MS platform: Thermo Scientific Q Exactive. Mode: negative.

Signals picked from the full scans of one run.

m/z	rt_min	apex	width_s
379.197	5.68	1.7e5	5
99.045	5.68	1.6e5	6
317.160	5.68	1.6e5	4
105.955	5.68	1.5e5	6
135.045	5.68	1.4e5	12
305.160	5.68	1.4e5	5
333.156	5.68	1.3e5	3
168.066	5.68	1.3e5	5
352.213	5.68	1.3e5	4
126.056	5.68	1.2e5	9
235.974	5.68	1.2e5	42
375.202	5.68	1.2e5	5
299.150	5.68	1.2e5	4
421.244	5.68	1.2e5	6
460.330	5.68	9.9e4	9
419.228	5.68	9.8e4	6
118.041	5.68	9.1e4	9
361.187	5.68	8.3e4	6
477.270	5.68	8.2e4	5
177.077	5.68	8.1e4	8
150.056	5.68	7.9e4	12
433.244	5.68	7.8e4	4
273.134	5.68	7.8e4	5
217.108	5.68	7.6e4	3
357.192	5.68	7.5e4	4
243.124	5.68	7.5e4	8
275.150	5.68	7.3e4	5
293.176	5.68	7.3e4	10
301.166	5.68	7.2e4	3
71.013	5.68	7.0e4	9
321.155	5.68	6.9e4	3
277.129	5.68	6.6e4	5
187.097	5.68	6.3e4	9
157.019	5.68	6.1e4	5
417.213	5.68	6.1e4	3
136.052	5.68	5.9e4	3
151.051	5.68	5.8e4	5
535.311	5.68	5.8e4	4
315.145	5.68	5.6e4	5
463.255	5.68	5.5e4	2
345.192	5.68	5.4e4	7
161.081	5.68	5.4e4	8
289.129	5.68	5.2e4	5
491.286	5.68	5.2e4	6
233.103	5.68	5.2e4	5
221.155	5.68	4.9e4	5
204.968	5.68	4.8e4	6
553.322	5.68	4.7e4	5
291.145	5.68	4.7e4	5
261.134	5.68	4.6e4	3
535.290	5.68	4.4e4	5
361.223	5.68	4.4e4	3
343.176	5.68	4.3e4	3
231.087	5.68	4.3e4	8
183.060	5.68	4.1e4	2
187.108	5.68	3.8e4	7
519.317	5.68	3.8e4	5
154.062	5.68	3.8e4	3
245.139	5.68	3.7e4	5
507.280	5.68	3.7e4	5
186.017	5.68	3.6e4	6
359.171	5.68	3.5e4	5
289.166	5.68	3.4e4	2
234.150	5.68	3.3e4	8
259.155	5.68	3.3e4	4
223.028	5.68	3.2e4	7
195.077	5.68	3.1e4	9
165.997	5.68	3.1e4	6
337.187	5.68	3.1e4	4
275.114	5.68	3.0e4	8
447.260	5.68	3.0e4	3
257.103	5.68	3.0e4	3
191.092	5.68	3.0e4	6
445.244	5.68	2.9e4	4
230.103	5.68	2.8e4	7
287.150	5.68	2.6e4	4
311.168	5.68	1.4e5	12
84.028	5.68	9.1e4	8
297.153	5.68	6.3e4	9
144.045	5.68	5.8e4	7
164.035	5.68	4.1e4	5
83.001	5.68	4.0e4	6
187.061	5.68	4.0e4	9
156.067	5.68	3.9e4	9
152.047	5.68	3.8e4	6
185.093	5.68	3.7e4	5
297.243	5.68	3.7e4	11
257.139	5.68	3.4e4	9
206.942	5.68	3.3e4	6
211.134	5.68	3.2e4	7
143.035	5.68	3.2e4	7
125.061	5.68	3.1e4	8
165.067	5.68	2.8e4	5
137.072	5.68	2.8e4	7
103.957	5.69	2.9e5	9
224.165	5.69	1.2e5	8
123.056	5.69	1.1e5	9
215.051	5.69	8.0e4	7
96.970	5.69	7.5e4	11
122.061	5.69	5.5e4	8
128.045	5.69	5.1e4	6
110.025	5.69	4.8e4	8
166.051	5.69	4.6e4	6
158.910	5.69	4.1e4	7
124.040	5.69	3.7e4	9
146.025	5.69	3.7e4	9
162.019	5.69	3.2e4	5
170.082	5.69	3.1e4	5
185.155	5.69	3.0e4	4
281.108	5.70	3.2e5	4
122.033	5.70	2.3e5	11
148.906	5.70	1.2e5	3
179.918	5.70	7.6e4	6
251.097	5.70	6.3e4	5
253.086	5.70	5.6e4	8
474.883	5.70	3.7e4	8
191.108	5.70	3.5e4	8
181.917	5.70	3.5e4	8
174.992	5.71	1.8e5	9
243.009	5.71	4.7e4	9
112.923	5.71	3.4e4	4
390.294	5.71	2.9e4	5
192.957	5.71	2.7e4	8
146.908	5.72	2.9e5	5
171.958	5.72	2.4e5	5
148.906	5.72	1.4e5	3
95.025	5.72	1.0e5	7
173.956	5.72	1.0e5	5
82.041	5.72	8.2e4	9
164.042	5.72	2.9e4	4
162.940	5.73	2.6e5	4
114.936	5.73	2.1e5	7
172.958	5.73	1.2e5	5
116.935	5.73	9.9e4	8
219.002	5.73	9.6e4	4
112.040	5.73	7.1e4	8
160.949	5.73	4.8e4	3
215.837	5.73	4.7e4	4
181.134	5.73	3.6e4	8
242.176	5.73	3.3e4	6
161.944	5.73	3.3e4	4
136.863	5.74	3.1e5	3
145.050	5.74	2.4e5	4
116.929	5.74	2.3e5	3
74.024	5.74	2.2e5	5
155.874	5.74	2.2e5	4
117.019	5.74	2.0e5	2
195.051	5.74	1.8e5	3
182.921	5.74	1.5e5	2
159.066	5.74	1.0e5	9
135.030	5.74	9.6e4	3
160.935	5.74	9.0e4	2
72.009	5.74	7.3e4	5
157.872	5.74	7.2e4	2
135.971	5.74	6.9e4	4
215.092	5.74	6.8e4	9
224.803	5.74	6.6e4	2
138.860	5.74	6.4e4	3
278.929	5.74	5.9e4	5
114.020	5.74	5.7e4	10
213.015	5.74	5.2e4	8
376.906	5.74	4.4e4	6
175.061	5.74	4.4e4	7
90.028	5.74	4.4e4	8
183.005	5.74	4.0e4	7
131.035	5.74	3.9e4	5
99.926	5.74	3.8e4	3
166.014	5.74	3.8e4	6
173.045	5.74	3.7e4	5
76.012	5.74	3.4e4	9
79.957	5.74	3.3e4	5
153.031	5.74	3.2e4	4
139.015	5.74	3.1e4	4
158.939	5.75	3.0e5	5
104.021	5.75	2.2e5	4
138.020	5.75	1.9e5	10
119.976	5.75	1.5e5	3
251.071	5.75	1.3e5	8
156.912	5.75	1.2e5	6
165.038	5.75	7.5e4	5
154.947	5.75	5.5e4	5
159.939	5.75	4.9e4	3
360.932	5.75	4.4e4	3
102.020	5.75	3.2e4	5
203.028	5.76	3.2e5	2
116.972	5.76	2.3e5	2
121.031	5.76	1.6e5	42
82.030	5.76	6.3e4	9
142.996	5.76	6.1e4	3
96.960	5.76	5.8e4	9
213.077	5.76	4.8e4	11
91.050	5.76	3.6e4	6
113.061	5.77	2.7e5	2
360.990	5.77	2.1e5	2
442.992	5.77	1.9e5	2
265.075	5.77	1.8e5	2
190.015	5.77	1.3e5	3
363.203	5.77	1.2e5	2
239.997	5.77	1.1e5	2
278.986	5.77	1.1e5	2
